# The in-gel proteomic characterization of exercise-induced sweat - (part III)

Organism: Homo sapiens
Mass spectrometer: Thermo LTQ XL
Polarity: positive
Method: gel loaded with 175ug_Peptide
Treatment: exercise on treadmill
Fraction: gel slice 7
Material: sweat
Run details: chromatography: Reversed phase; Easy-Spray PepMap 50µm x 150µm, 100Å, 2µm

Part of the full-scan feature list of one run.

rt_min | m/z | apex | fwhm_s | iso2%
12.78 | 412.909 | 1.5e4 | 97 | -
12.78 | 1114.728 | 1.4e4 | 105 | -
12.78 | 1020.739 | 1.3e4 | 97 | -
12.94 | 775.807 | 1.3e4 | 106 | -
12.94 | 1150.697 | 1.3e4 | 71 | -
12.99 | 884.763 | 1.8e4 | 104 | -
13.07 | 446.888 | 2.0e4 | 102 | -
13.17 | 554.854 | 1.5e4 | 126 | -
13.17 | 376.899 | 1.4e4 | 191 | -
13.31 | 379.917 | 1.7e4 | 134 | -
13.34 | 1092.738 | 1.5e4 | 99 | -
13.34 | 352.898 | 1.4e4 | 105 | -
13.36 | 900.735 | 1.3e4 | 76 | -
13.39 | 544.894 | 2.7e4 | 130 | -
13.91 | 628.786 | 1.2e4 | 16 | -
13.95 | 430.853 | 1.4e4 | 38 | -
13.97 | 566.828 | 1.5e4 | 122 | -
14.30 | 430.853 | 1.3e4 | 63 | -
18.44 | 477.280 | 1.6e4 | 220 | -
18.52 | 559.294 | 7.0e4 | 229 | -
18.62 | 537.312 | 1.1e5 | 229 | -
19.02 | 689.252 | 2.2e4 | 219 | -
19.15 | 604.218 | 1.2e4 | 214 | -
19.25 | 553.277 | 3.8e4 | 229 | -
19.50 | 679.389 | 3.3e4 | 191 | -
19.55 | 538.315 | 3.0e4 | 209 | -
19.61 | 515.330 | 4.2e5 | 232 | -
19.64 | 569.250 | 3.0e4 | 220 | -
19.64 | 381.211 | 1.2e4 | 196 | -
20.79 | 513.314 | 2.6e5 | 121 | -
20.79 | 814.406 | 6.1e4 | 121 | -
20.79 | 1128.529 | 3.7e4 | 163 | 18
20.79 | 885.443 | 3.7e4 | 114 | 11
20.79 | 628.342 | 3.5e4 | 117 | -
20.79 | 416.262 | 2.3e4 | 117 | -
20.79 | 496.288 | 2.3e4 | 111 | -
20.79 | 757.384 | 1.6e4 | 114 | -
22.90 | 1045.565 | 2.5e5 | 53 | 13
22.90 | 661.363 | 6.6e4 | 53 | -
22.90 | 758.416 | 5.6e4 | 53 | -
22.90 | 1067.547 | 4.6e4 | 44 | -
22.90 | 590.326 | 3.9e4 | 44 | -
22.90 | 932.481 | 3.6e4 | 53 | -
22.90 | 845.448 | 2.5e4 | 53 | -
22.90 | 489.278 | 2.4e4 | 34 | -
22.90 | 359.168 | 2.3e4 | 44 | -
22.90 | 376.194 | 1.7e4 | 44 | -
22.90 | 621.304 | 1.5e4 | 44 | -
22.90 | 459.036 | 1.3e4 | 106 | -
23.05 | 1098.501 | 1.0e5 | 53 | -
23.05 | 1510.673 | 9.8e4 | 37 | -
23.05 | 369.177 | 8.2e4 | 46 | -
23.05 | 679.642 | 6.7e4 | 44 | -
23.05 | 413.178 | 6.7e4 | 46 | -
23.05 | 576.230 | 5.9e4 | 37 | -
23.05 | 456.209 | 5.0e4 | 46 | -
23.05 | 791.358 | 4.4e4 | 44 | -
23.05 | 647.267 | 4.0e4 | 46 | -
23.05 | 704.358 | 3.4e4 | 37 | -
23.05 | 756.842 | 3.4e4 | 53 | -
23.05 | 772.339 | 2.8e4 | 37 | -
23.05 | 376.151 | 1.8e4 | 37 | -
23.05 | 1166.473 | 1.4e4 | 46 | -
23.21 | 1158.005 | 9.7e4 | 37 | -
23.21 | 505.193 | 4.9e4 | 56 | -
23.21 | 421.059 | 4.8e4 | 152 | 19
23.21 | 1018.959 | 3.4e4 | 37 | -
23.21 | 484.067 | 1.6e4 | 158 | -
23.21 | 805.337 | 1.4e4 | 56 | -
23.21 | 385.183 | 1.3e4 | 62 | -
23.68 | 443.041 | 3.7e5 | 152 | 16
23.68 | 459.006 | 2.5e4 | 159 | 18
23.68 | 488.981 | 1.3e4 | 168 | -
23.98 | 466.999 | 1.6e4 | 152 | 21
24.13 | 502.970 | 1.5e4 | 165 | -
24.26 | 474.978 | 2.0e4 | 161 | -
24.41 | 445.017 | 1.6e4 | 161 | 25
24.56 | 1110.519 | 4.2e4 | 46 | -
24.56 | 910.409 | 1.5e4 | 55 | -
24.71 | 631.287 | 1.9e4 | 144 | -
25.48 | 842.510 | 1.9e6 | 44 | 10
25.48 | 864.492 | 2.8e5 | 35 | 10
25.48 | 472.288 | 1.7e5 | 44 | -
25.48 | 672.404 | 9.2e4 | 54 | 5
25.48 | 743.441 | 9.1e4 | 101 | -
25.48 | 571.356 | 7.8e4 | 54 | -
25.48 | 866.468 | 6.3e4 | 44 | -
25.48 | 886.474 | 5.8e4 | 44 | -
25.48 | 895.421 | 5.7e4 | 44 | 22
25.48 | 836.431 | 5.2e4 | 35 | -
25.48 | 385.256 | 4.5e4 | 73 | -
25.48 | 806.421 | 3.1e4 | 35 | -
25.48 | 802.431 | 3.1e4 | 45 | -
25.48 | 359.193 | 2.7e4 | 101 | -
25.48 | 828.402 | 2.3e4 | 44 | -
25.48 | 368.230 | 2.3e4 | 63 | -
25.48 | 880.456 | 2.1e4 | 26 | -
25.48 | 822.442 | 2.0e4 | 35 | -
25.48 | 917.404 | 1.8e4 | 45 | -
25.77 | 1023.475 | 2.8e4 | 55 | -
